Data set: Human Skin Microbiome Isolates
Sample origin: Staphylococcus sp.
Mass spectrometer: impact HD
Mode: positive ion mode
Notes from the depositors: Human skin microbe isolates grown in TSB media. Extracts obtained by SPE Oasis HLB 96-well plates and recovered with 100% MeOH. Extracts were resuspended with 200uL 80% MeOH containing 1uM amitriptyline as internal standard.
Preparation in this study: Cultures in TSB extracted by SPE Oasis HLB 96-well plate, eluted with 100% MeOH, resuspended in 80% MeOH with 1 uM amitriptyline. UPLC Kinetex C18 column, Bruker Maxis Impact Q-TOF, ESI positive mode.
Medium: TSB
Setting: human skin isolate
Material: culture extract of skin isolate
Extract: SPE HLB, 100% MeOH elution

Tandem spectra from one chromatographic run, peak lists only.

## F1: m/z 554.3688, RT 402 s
strong (>30%): 554.3688
medium (5-30%): 551.6289
weak (<5%): 123.0170 133.0652 144.0533 183.1310 211.1300 212.1352 229.1390 230.1404 284.8054 324.1488 324.2206 326.1991 525.2899 550.6240 551.2896 551.3561 551.4994 552.3736 552.5079 552.5648 552.6345

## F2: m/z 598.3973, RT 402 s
strong (>30%): 598.3961
weak (<5%): 200.9364 209.0648 283.2493 284.8042 311.2788 312.2969 595.2804 595.3450 596.3776 596.5945

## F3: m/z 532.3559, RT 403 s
strong (>30%): 532.3563
weak (<5%): 133.0637 282.2671 307.1030 473.3130 495.2986 529.4106

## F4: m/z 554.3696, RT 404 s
strong (>30%): 554.3697
medium (5-30%): 229.1376 551.6302 552.6349
weak (<5%): 70.0340 181.0632 183.1295 211.1266 244.1144 245.0998 309.1229 326.1945 485.3466 550.6273 551.3647 551.4326 552.3126 552.5346

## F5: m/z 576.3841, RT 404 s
strong (>30%): 576.3837
weak (<5%): 89.0336 200.9338 209.0613 510.3290 573.2798 573.4490 574.3528 574.4490

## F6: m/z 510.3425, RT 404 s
strong (>30%): 510.3411
medium (5-30%): 256.2519 283.2510
weak (<5%): 102.0655 162.8837 177.0941 184.8704 207.1177 237.0946 257.2539 284.2520 507.2489 507.2852 508.3141

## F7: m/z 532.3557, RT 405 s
strong (>30%): 532.3542
medium (5-30%): 495.2971
weak (<5%): 158.9429 177.0918 193.0657 197.0590 282.2643 361.1859 362.1928 417.2487 419.2016 473.3153 496.3031 529.2880 529.3982 530.4190

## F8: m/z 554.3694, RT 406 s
strong (>30%): 551.6303 554.3690
medium (5-30%): 211.1259 229.1391 326.1963 550.6350 552.3751 552.6333
weak (<5%): 111.0907 183.1302 184.8715 214.9494 244.1162 342.2338 385.1706 413.2756 551.2184 551.3516 551.5043

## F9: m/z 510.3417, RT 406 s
strong (>30%): 510.3420
medium (5-30%): 256.2505 283.2514
weak (<5%): 137.0740 184.8728 228.2209 257.2562 267.1176 284.2540 311.2852 371.1576 507.2375

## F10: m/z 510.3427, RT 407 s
strong (>30%): 256.2506 283.2530 510.3403
medium (5-30%): 284.2571 311.2844 507.3224
weak (<5%): 181.0734 184.8718 209.0584 237.0955 279.1440 371.1538

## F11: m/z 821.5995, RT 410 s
strong (>30%): 821.5979
weak (<5%): 284.8137 819.5811

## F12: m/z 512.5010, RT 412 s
strong (>30%): 256.2490 257.2537 283.2505 512.5032
medium (5-30%): 88.0489 139.0522 162.8886 184.8716 190.8842 253.2510 274.2628 284.2576 295.1358 311.2838 509.2631 509.3020 510.3335

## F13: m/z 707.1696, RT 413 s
strong (>30%): 707.1701
medium (5-30%): 495.2597 551.3283
weak (<5%): 104.9687 223.0463 285.0042 310.8218 355.0582 357.0580 361.0189 439.2067 489.7205 537.4830 607.3838 703.4384 703.5170 704.5566 705.3666 705.4814

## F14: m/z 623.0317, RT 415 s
strong (>30%): 477.9846 540.0035 558.0148 623.0310
medium (5-30%): 269.9237 287.9369 289.9319 291.9278 331.9450 351.9502 352.9368 393.9640 395.9608 413.9712 415.9658 455.9817 457.9778 475.9886 541.0042
weak (<5%): 125.9690 247.9187 274.9193 290.9155 309.9419 311.9370 329.9497 333.9408 353.9485 371.9600 373.9564 391.9679 411.9755 478.9781

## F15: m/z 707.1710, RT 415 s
strong (>30%): 707.1694
weak (<5%): 193.0666 223.0477 225.0259 226.9341 299.0467 301.0547 311.1338 355.0614 356.0619 357.0566 358.0666 359.0167 360.0202 361.0127 407.1994 423.1888 495.2615 551.3226 552.3298 607.3909 608.3939 663.4366 663.4638 703.5400 705.5089

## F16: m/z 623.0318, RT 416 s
strong (>30%): 477.9844 540.0039 558.0143 623.0319
medium (5-30%): 289.9325 331.9454 351.9506 393.9644 413.9722 415.9658 455.9822 457.9795 475.9905 541.0059
weak (<5%): 125.9679 269.9244 287.9354 290.9172 291.9276 311.9377 329.9495 333.9410 349.9572 353.9445 373.9584 395.9597 478.9846

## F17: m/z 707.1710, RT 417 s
strong (>30%): 707.1688
medium (5-30%): 357.0580 495.2643 551.3262 607.3875
weak (<5%): 123.0181 184.8727 225.0289 252.8636 356.0593 439.1215 537.4766 663.4644 703.5431 704.5543 705.3836

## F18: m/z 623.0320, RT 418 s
strong (>30%): 477.9860 540.0037 558.0150 623.0314
medium (5-30%): 269.9237 289.9314 331.9453 351.9523 393.9642 413.9714 415.9668 455.9831 457.9786 475.9896 541.0084
weak (<5%): 125.9691 287.9354 290.9161 309.9413 311.9377 329.9507 333.9405 349.9566 353.9463 373.9571 395.9585 478.9853

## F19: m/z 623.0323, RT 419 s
strong (>30%): 477.9853 540.0034 558.0150 623.0315
medium (5-30%): 287.9364 289.9323 290.9163 329.9473 331.9453 351.9519 393.9638 413.9717 415.9652 455.9832 457.9786 475.9904 541.0082
weak (<5%): 125.9681 247.9191 269.9249 291.9289 309.9441 311.9383 333.9399 349.9564 352.9350 353.9475 373.9570 391.9681 395.9602 411.9738 478.9840

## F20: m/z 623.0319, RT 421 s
strong (>30%): 477.9854 540.0036 558.0159 623.0316
medium (5-30%): 269.9243 289.9308 290.9160 331.9433 351.9528 393.9637 413.9715 415.9666 455.9828 457.9794 475.9906 541.0057
weak (<5%): 125.9679 287.9352 291.9282 329.9486 333.9396 352.9377 353.9485 373.9558 391.9693 478.9805 559.0170 602.0264

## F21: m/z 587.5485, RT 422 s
strong (>30%): 587.5486
medium (5-30%): 519.2569 558.0150
weak (<5%): 123.0205 181.0640 184.8708 284.7993 520.2663 584.3107 585.4451 585.5262

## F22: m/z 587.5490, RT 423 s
strong (>30%): 587.5466
medium (5-30%): 519.2615 558.0145 585.4440
weak (<5%): 123.0184 184.8693 196.9791 255.2121 385.1686 520.2517 529.4518 584.3206 586.0487

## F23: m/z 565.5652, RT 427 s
strong (>30%): 282.2672 310.2998
medium (5-30%): 281.2845 283.2690 284.2818 299.2972 300.2972 309.3159 311.3028 312.3114 327.3259 563.3842
weak (<5%): 90.9484 151.0547 181.0662 183.0808 184.8728 251.1161 267.2604 328.3354 562.3988 565.5641

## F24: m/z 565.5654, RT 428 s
strong (>30%): 282.2680 310.3016
medium (5-30%): 281.2836 283.2703 284.2787 299.2927 309.3146 311.3047 312.3110 327.3275
weak (<5%): 184.8707 209.0594 563.2822 563.3752

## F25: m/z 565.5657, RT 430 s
strong (>30%): 282.2673 310.3010
medium (5-30%): 281.2839 283.2710 284.2802 299.2960 309.3162 311.3027 312.3076 327.3263
weak (<5%): 158.9429 184.8704 249.1079 267.2531 300.2961 328.3281 523.3724 563.3038 563.3882 565.5692

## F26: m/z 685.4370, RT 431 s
strong (>30%): 685.4365
weak (<5%): 683.4316

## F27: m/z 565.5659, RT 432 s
strong (>30%): 282.2672 310.3000
medium (5-30%): 281.2841 283.2713 299.2959 309.3142 311.3047 327.3279 328.3304
weak (<5%): 184.8697 226.9349 284.2797 300.2997 312.3109 333.1884 563.3703 565.5682

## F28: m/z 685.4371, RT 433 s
strong (>30%): 685.4368

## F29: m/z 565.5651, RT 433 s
strong (>30%): 282.2672 310.2995
medium (5-30%): 281.2828 283.2693 284.2798 299.2950 300.2991 309.3140 311.3027 327.3262 328.3328 565.5670
weak (<5%): 158.9446 184.8703 226.9361 259.0371 263.1281 267.2562 279.1136 562.4453 563.3042 563.3797

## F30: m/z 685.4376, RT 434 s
strong (>30%): 685.4366
weak (<5%): 311.2843
